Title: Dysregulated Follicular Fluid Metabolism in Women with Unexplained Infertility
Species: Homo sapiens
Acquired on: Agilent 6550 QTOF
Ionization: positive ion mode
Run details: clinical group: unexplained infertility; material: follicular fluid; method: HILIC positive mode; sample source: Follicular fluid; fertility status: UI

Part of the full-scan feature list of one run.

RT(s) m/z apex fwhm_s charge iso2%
889 449.2515 1.2e3 29 - -
889 554.2984 1.2e3 122 - -
889 477.2790 1.1e3 22 - -
889 521.3047 1.1e3 69 - -
889 590.3286 1.0e3 43 - -
889 497.3058 1.0e3 52 - -
894 381.2131 3.3e3 401 - -
894 324.1579 3.2e3 517 - -
894 357.1663 2.1e3 363 - -
894 508.2403 1.7e3 304 - -
894 533.2709 1.7e3 356 - -
894 363.1729 1.7e3 507 - -
894 483.2606 1.6e3 351 - -
894 481.2760 1.5e3 93 - -
894 567.2790 1.3e3 51 - -
894 306.1461 1.3e3 130 - -
894 253.0278 1.2e3 79 - -
894 482.4013 1.0e3 60 - -
898 404.1430 4.5e3 430 - -
898 438.1687 2.4e3 21 - -
898 146.9785 1.8e3 176 - -
898 135.0487 1.7e3 206 - -
898 267.1695 1.2e3 51 - -
898 273.1231 1.1e3 82 - -
903 480.2452 6.2e3 388 1 -
903 318.1430 2.8e3 102 - -
903 468.9573 2.5e3 397 - -
903 367.1379 2.1e3 421 - -
903 408.1967 1.9e3 139 - -
903 504.2447 1.7e3 355 - -
903 291.0852 1.6e3 194 - -
903 522.2589 1.5e3 35 - -
903 341.1374 1.5e3 258 - -
903 510.3055 9.8e2 52 - -
906 285.1296 3.8e3 426 - -
906 173.0760 1.5e3 26 - -
906 202.2256 9.4e2 21 - -
912 205.0788 6.1e3 21 - -
912 306.0468 1.5e3 30 - -
912 327.0513 1.3e3 80 - -
912 408.2352 9.9e2 30 - -
915 222.1107 3.9e3 40 - -
915 399.2084 1.6e3 355 - -
915 150.0282 1.5e3 144 - -
915 329.1703 1.1e3 41 - -
921 100.0753 3.4e3 71 - -
921 382.1987 3.2e3 446 - -
921 383.1966 1.2e3 149 - -
921 405.1771 1.1e3 27 - -
924 112.0463 5.5e3 391 - -
924 369.1838 4.3e3 434 - -
924 143.1163 3.6e3 638 - -
924 552.2848 9.4e2 96 - -
929 173.0614 2.0e3 287 - -
929 253.1620 1.9e3 335 - -
929 475.1825 1.3e3 117 - -
929 470.2475 1.2e3 140 - -
929 420.2296 1.2e3 88 - -
929 155.0796 1.1e3 35 - -
929 736.7150 1.1e3 83 - -
929 561.3023 9.0e2 49 - -
933 613.1546 2.2e3 351 - -
933 143.0625 1.1e3 26 - -
933 196.0989 1.1e3 53 - -
938 286.1296 5.3e3 418 - -
938 370.2085 2.0e3 98 - -
938 533.3064 1.3e3 70 - -
938 188.0341 9.6e2 30 - -
938 242.1242 9.5e2 32 - -
941 334.1394 2.0e3 360 - -
941 300.1070 2.0e3 30 - -
941 273.1232 1.0e3 39 - -
947 124.0380 3.4e3 455 - -
947 338.8867 1.6e3 403 - -
947 104.0693 1.2e3 47 - -
951 355.1687 7.3e3 426 - -
951 299.1482 3.0e3 589 - -
951 339.1869 2.8e3 70 - -
951 478.2300 2.7e3 442 - -
951 261.1247 2.0e3 233 - -
951 522.2635 1.6e3 56 - -
951 155.1164 1.4e3 363 - -
951 361.1522 1.2e3 99 - -
951 389.1825 1.1e3 100 - -
951 389.1476 1.0e3 41 - -
951 570.4524 9.8e2 59 - -
956 344.1646 3.3e3 446 - -
956 218.0503 1.8e3 316 - -
956 290.1185 1.8e3 136 - -
956 311.1247 1.7e3 35 - -
956 463.2365 1.5e3 276 - -
956 427.2204 1.5e3 101 - -
956 120.0483 1.5e3 171 - -
956 447.2240 1.4e3 185 - -
956 452.8390 1.4e3 88 - -
956 312.1974 1.3e3 38 - -
956 466.2329 1.3e3 41 - -
956 137.0681 1.2e3 44 - -
956 287.1035 1.1e3 35 - -
959 407.1927 6.9e3 606 - -
959 367.2009 2.3e3 140 - -
959 237.0302 1.4e3 35 - -
959 231.0744 1.2e3 32 - -
959 210.1098 1.1e3 41 - -
959 592.3096 1.0e3 29 - -
965 313.0356 5.8e3 423 - -
965 219.0871 1.8e3 70 - -
965 401.1827 1.8e3 373 - -
965 462.2683 1.8e3 400 - -
965 449.2408 1.7e3 27 - -
965 143.1526 9.6e2 27 - -
968 565.2974 3.6e3 417 1 -
968 155.0793 1.3e3 21 - -
968 144.1008 1.0e3 27 - -
973 412.2246 2.3e3 368 - -
973 192.0742 1.8e3 93 - -
973 524.2820 1.3e3 48 - -
973 375.1213 1.0e3 30 - -
977 426.2191 4.8e3 359 - -
977 310.1521 2.6e3 96 - -
977 490.2287 1.8e3 356 - -
977 145.0964 1.4e3 136 - -
977 690.8618 1.2e3 140 - -
977 162.0605 1.1e3 65 - -
982 349.2116 2.2e3 425 - -
982 348.9999 2.0e3 384 - -
982 328.1737 1.6e3 23 - -
982 245.1256 1.6e3 26 - -
982 303.1351 1.5e3 467 - -
982 290.0708 1.4e3 246 - -
982 143.0624 1.3e3 23 - -
982 481.2761 1.1e3 18 - -
982 407.1551 1.0e3 53 - -
986 144.9803 4.2e3 190 - -
986 138.1261 4.0e3 413 - -
986 427.0916 2.6e3 38 - -
986 256.1222 2.5e3 61 - -
986 335.1056 1.8e3 184 - -
991 607.2601 4.5e3 54 - -
991 608.2671 4.4e3 49 - -
991 226.1085 3.4e3 450 - -
991 301.1378 3.0e3 142 - -
991 521.2723 2.0e3 400 - -
991 465.2420 1.7e3 100 - -
994 302.3027 6.0e3 42 - -
994 179.0831 5.3e3 32 - -
994 436.1878 4.6e3 20 - -
994 330.3336 4.4e3 29 - -
994 579.4204 3.9e3 15 - -
994 263.0726 3.8e3 667 - -
994 178.0743 2.8e3 37 - -
994 396.2250 2.3e3 92 - -
994 305.3003 2.1e3 20 - -
994 258.2770 1.7e3 25 - -
999 369.3806 5.6e3 28 - -
999 358.3646 2.6e3 32 - -
999 372.3436 2.5e3 20 - -
999 370.9820 2.4e3 425 - -
999 290.2663 1.6e3 250 - -
999 579.2678 1.5e3 28 - -
1002 262.9046 6.4e3 76 - -
1002 340.3905 4.0e3 37 - -
1002 325.1846 2.1e3 130 - -
1002 244.8940 2.0e3 80 - -
1002 337.0062 1.9e3 77 - -
1002 477.2519 1.6e3 425 - -
1006 324.1875 6.6e3 53 - -
1006 441.2492 2.0e3 90 - -
1006 507.2901 2.0e3 277 - -
1006 472.9294 1.7e3 436 - -
1011 324.1574 3.3e3 62 - -
1011 344.2105 2.4e3 30 - -
1011 392.2003 2.4e3 443 - -
1011 456.9630 2.3e3 54 - -
1011 412.2260 1.6e3 57 - -
1011 418.1610 1.6e3 379 - -
1014 515.4088 7.7e3 17 - -
1014 382.8623 7.0e3 54 - -
1014 142.9467 6.8e3 71 - -
1014 372.2397 4.4e3 46 - -
1014 532.4335 4.1e3 17 - -
1014 375.2584 3.4e3 48 - -
1014 304.0798 3.0e3 673 - -
1014 595.3653 3.0e3 17 - -
1014 403.1972 2.8e3 487 - -
1014 509.4993 2.1e3 21 - -
1014 576.9212 2.0e3 67 - -
1014 551.3185 1.6e3 28 - -
1014 291.0874 1.5e3 111 - -
1014 312.1636 1.5e3 41 - -
1014 119.0146 1.4e3 28 - -
1014 470.2524 1.3e3 28 - -
1019 652.6301 8.5e3 20 1 -
1019 685.4305 7.7e3 20 1 -
1019 358.2259 4.4e3 40 - -
1019 680.4747 3.9e3 17 - -
1019 284.8863 3.6e3 53 - -
1019 404.8441 3.4e3 45 - -
1019 380.2160 2.7e3 50 - -
1019 325.1794 2.2e3 16 - -
